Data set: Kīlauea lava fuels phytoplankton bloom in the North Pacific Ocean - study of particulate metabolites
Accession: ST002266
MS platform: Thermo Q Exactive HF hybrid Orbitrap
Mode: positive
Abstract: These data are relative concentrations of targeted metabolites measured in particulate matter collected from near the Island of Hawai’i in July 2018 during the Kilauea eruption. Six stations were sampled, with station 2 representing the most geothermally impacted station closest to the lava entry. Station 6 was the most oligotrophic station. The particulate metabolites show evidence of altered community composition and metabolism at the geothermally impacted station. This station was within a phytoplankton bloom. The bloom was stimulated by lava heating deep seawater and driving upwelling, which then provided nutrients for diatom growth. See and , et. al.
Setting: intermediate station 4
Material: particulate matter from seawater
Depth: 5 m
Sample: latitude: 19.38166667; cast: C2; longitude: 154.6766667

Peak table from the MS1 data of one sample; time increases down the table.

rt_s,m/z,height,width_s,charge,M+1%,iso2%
492,181.1587,6.6e4,3,-,-,-
492,156.9906,2.1e5,2,-,-,-
492,199.1693,7.4e4,4,-,-,-
492,183.9885,4.8e4,5,-,-,-
493,331.2478,5.8e4,5,-,-,-
493,325.1255,3.8e4,20,-,-,-
493,172.1151,4.9e4,20,-,-,-
493,188.5634,2.0e5,4,-,-,-
493,283.1416,3.9e4,17,-,-,-
494,156.9906,2.1e5,4,-,-,-
494,178.9907,1.0e5,561,-,-,-
494,141.9835,5.0e4,3,-,-,-
494,111.5221,6.2e4,12,-,-,-
494,218.1571,4.3e4,39,-,-,-
495,111.0205,5.4e5,3,-,-,-
495,293.2110,6.1e4,3,-,-,-
495,304.6903,3.6e4,9,-,-,-
495,183.1394,1.3e5,22,-,-,-
495,183.1357,6.6e4,19,-,-,-
495,102.0259,5.3e4,21,-,-,-
497,200.9912,5.1e4,14,-,-,-
497,156.9906,1.9e5,2,-,-,-
497,103.0375,1.1e5,185,-,-,-
497,260.5549,5.0e4,3,-,-,-
497,95.5460,4.1e4,8,-,-,-
498,95.0491,1.8e5,2,-,-,-
498,181.0901,1.1e5,15,-,-,-
498,179.1066,4.1e4,7,-,-,-
498,225.1961,3.0e5,19,1,16,-
498,223.1625,2.2e5,25,-,-,-
499,184.1328,4.4e4,19,-,-,-
499,114.0174,3.5e4,8,-,-,-
499,224.1657,3.8e4,14,-,-,-
500,156.9906,2.0e5,2,-,-,-
500,102.0917,8.2e4,13,-,-,-
500,104.0710,7.6e4,617,-,-,-
500,126.0055,7.4e4,80,-,-,-
500,181.0716,4.0e4,6,-,-,-
501,196.0479,3.1e5,23,2,19,-
501,95.0496,2.8e5,4,-,-,-
501,168.0099,7.1e4,450,-,-,-
501,190.0582,4.4e4,32,-,-,-
501,209.0766,9.9e4,4,-,-,-
501,274.0895,5.2e4,5,-,-,-
501,195.1209,1.7e5,751,-,-,-
501,222.6069,6.5e4,12,-,-,-
501,228.2322,4.1e4,36,-,-,-
501,209.5729,3.6e4,16,-,-,-
502,285.1373,9.1e4,17,-,-,-
502,216.0964,8.1e4,30,-,-,-
502,95.0496,2.7e5,4,-,-,-
502,111.0205,5.4e5,11,-,-,-
502,156.9906,2.3e5,4,-,-,-
502,141.9834,5.0e4,9,-,-,-
502,372.0632,4.2e4,8,-,-,-
503,188.5634,2.8e5,11,2,12,-
503,116.0529,1.4e5,21,-,-,-
503,211.1693,3.7e4,11,-,-,-
503,102.3007,3.9e4,15,-,-,-
504,102.0917,7.3e4,6,-,-,-
504,222.6083,5.8e4,11,-,-,-
505,268.1542,3.9e4,11,-,-,-
505,102.0430,4.2e4,8,-,-,-
505,156.9906,1.9e5,3,-,-,-
506,267.1954,4.1e4,8,-,-,-
506,111.5221,5.8e4,10,-,-,-
506,102.0262,4.2e4,5,-,-,-
507,228.1958,4.3e5,8,1,13,-
507,209.0766,9.8e4,6,-,-,-
507,166.0645,1.7e5,261,-,-,-
507,293.2110,7.1e4,2,-,-,-
507,217.1223,5.1e4,3,-,-,-
507,235.1328,4.8e4,3,-,-,-
507,99.0138,3.8e4,3,-,-,-
508,664.1950,4.4e4,3,-,-,-
508,95.0496,2.6e5,5,-,-,-
508,112.0374,3.8e4,67,-,-,-
508,111.0205,5.3e5,3,-,-,-
508,141.9835,5.2e4,5,-,-,-
509,102.0917,7.0e4,3,-,-,-
510,188.5634,2.3e5,4,-,-,-
510,111.5220,5.2e4,7,-,-,-
510,449.1488,4.3e4,2,-,-,-
510,113.5176,3.6e4,7,-,-,-
511,269.2111,1.2e5,7,1,21,-
512,141.9835,5.3e4,5,-,-,-
512,285.2059,3.8e4,3,-,-,-
512,94.5460,2.4e5,121,-,-,-
512,102.0258,5.7e4,5,-,-,-
512,316.2483,1.9e5,3,1,24,-
513,102.0917,7.4e4,3,-,-,-
513,111.0206,4.6e5,2,-,-,-
513,95.0496,2.1e5,3,1,9,-
513,172.1696,1.5e5,3,-,-,-
513,102.0433,4.0e4,2,-,-,-
514,104.0307,6.2e5,488,-,-,-
514,111.0205,5.4e5,2,-,-,-
514,276.0147,9.8e4,6,-,-,-
514,217.1223,3.8e4,3,-,-,-
514,111.5380,5.7e4,19,-,-,-
515,156.9906,2.3e5,6,-,-,-
515,188.5633,2.1e5,3,-,-,-
515,258.2064,9.4e4,2,-,-,-
515,240.1958,7.9e4,2,-,-,-
515,235.1329,7.7e4,3,-,-,-
515,284.0409,3.6e4,10,-,-,-
515,101.7687,4.2e4,4,-,-,-
515,102.3008,3.9e4,7,-,-,-
516,111.5221,5.4e4,8,-,-,-
516,328.1643,5.4e4,3,-,-,-
516,102.0917,7.3e4,4,-,-,-
516,188.5633,1.8e5,2,-,-,-
517,95.0496,2.0e5,3,-,-,-
517,372.1906,4.3e4,2,-,-,-
517,371.1842,4.0e4,2,-,-,-
517,127.0755,3.6e4,45,-,-,-
517,311.1853,4.4e5,4,1,20,-
517,356.2432,5.7e4,4,-,-,-
517,111.0206,5.2e5,4,-,-,-
517,271.0028,5.4e4,7,-,-,-
517,141.9835,5.0e4,3,-,-,-
517,317.1959,4.7e4,3,-,-,-
517,114.0174,3.9e4,7,-,-,-
517,99.0141,3.6e4,7,-,-,-
518,156.9906,1.8e5,2,-,-,-
518,203.6043,9.4e4,3,-,-,-
518,181.1587,4.0e4,4,-,-,-
518,396.2745,3.6e4,5,-,-,-
518,245.1748,2.0e5,3,1,19,-
518,365.1749,1.1e5,3,-,-,-
518,183.0911,8.1e4,2,-,-,-
518,227.1641,5.0e4,4,-,-,-
519,168.0161,4.8e5,558,-,-,-
519,111.0205,4.6e5,4,-,-,-
519,209.1536,4.1e4,4,-,-,-
520,141.9833,4.4e4,5,-,-,-
520,289.1798,4.1e4,2,-,-,-
520,102.0917,6.7e4,3,-,-,-
521,325.2009,5.0e4,3,-,-,-
521,295.2267,3.7e4,3,-,-,-
521,331.2479,6.7e4,3,-,-,-
521,111.5217,4.3e4,2,-,-,-
522,102.0254,4.2e4,4,-,-,-
522,188.5634,1.8e5,3,-,-,-
523,102.3007,4.3e4,5,-,-,-
523,101.7687,4.1e4,7,-,-,-
523,343.2955,1.4e5,4,1,23,-
523,102.0260,6.0e4,6,-,-,-
523,277.1799,4.4e4,3,-,-,-
524,111.0230,3.9e4,6,-,-,-
524,103.9559,2.1e5,44,-,-,-
524,198.0172,4.1e4,25,-,-,-
525,156.9906,1.9e5,3,-,-,-
525,166.1590,6.9e4,2,-,-,-
525,212.1645,5.0e4,3,-,-,-
525,158.0029,3.8e5,40,-,-,-
526,199.9879,7.9e5,28,-,-,-
526,214.9862,5.3e4,20,-,-,-
526,387.1802,2.3e5,3,1,32,-
526,188.5634,1.9e5,4,-,-,-
526,404.2069,1.8e5,3,1,26,-
526,432.2382,1.1e5,3,1,28,-
526,167.0702,5.2e4,6,-,-,-
526,156.9906,2.1e5,5,-,-,-
527,102.0424,5.5e4,14,-,-,-
528,169.0087,6.2e4,6,-,-,-
528,111.0206,5.9e5,10,-,-,-
528,141.9834,6.8e4,5,-,-,-
529,188.5634,1.9e5,3,-,-,-
529,102.0264,4.6e4,3,-,-,-
529,195.1744,4.2e4,3,-,-,-
529,213.1849,7.1e4,3,-,-,-
530,103.5323,5.7e4,4,-,-,-
530,167.0702,5.6e4,5,-,-,-
530,113.0170,4.3e4,10,-,-,-
530,101.7687,3.9e4,12,-,-,-
530,195.1016,1.3e5,18,-,-,-
530,140.0149,8.7e4,316,-,-,-
531,141.9833,3.7e4,3,-,-,-
531,102.0423,7.0e4,8,-,-,-
532,143.5621,3.9e4,11,-,-,-
532,293.1747,4.9e4,3,-,-,-
533,275.1642,3.8e4,2,-,-,-
533,102.0917,7.2e4,7,-,-,-
534,200.9912,5.5e4,48,-,-,-
534,151.0052,4.3e4,5,-,-,-
534,111.0205,5.2e5,3,-,-,-
534,358.2588,3.3e5,3,1,21,-
534,335.1828,2.5e5,3,1,22,-
534,313.2009,2.1e5,3,1,17,-
534,249.1849,1.7e5,3,1,19,-
534,217.1042,1.3e5,3,2,25,-
534,141.9834,4.4e4,3,-,-,-
534,356.2431,4.3e4,3,-,-,-
534,231.1743,3.9e4,3,-,-,-
535,188.5634,1.7e5,5,-,-,-
535,137.0598,8.4e4,3,-,-,-
535,330.2275,8.3e4,3,-,-,-
535,230.2479,7.2e4,4,-,-,-
535,392.1744,7.0e4,3,-,-,-
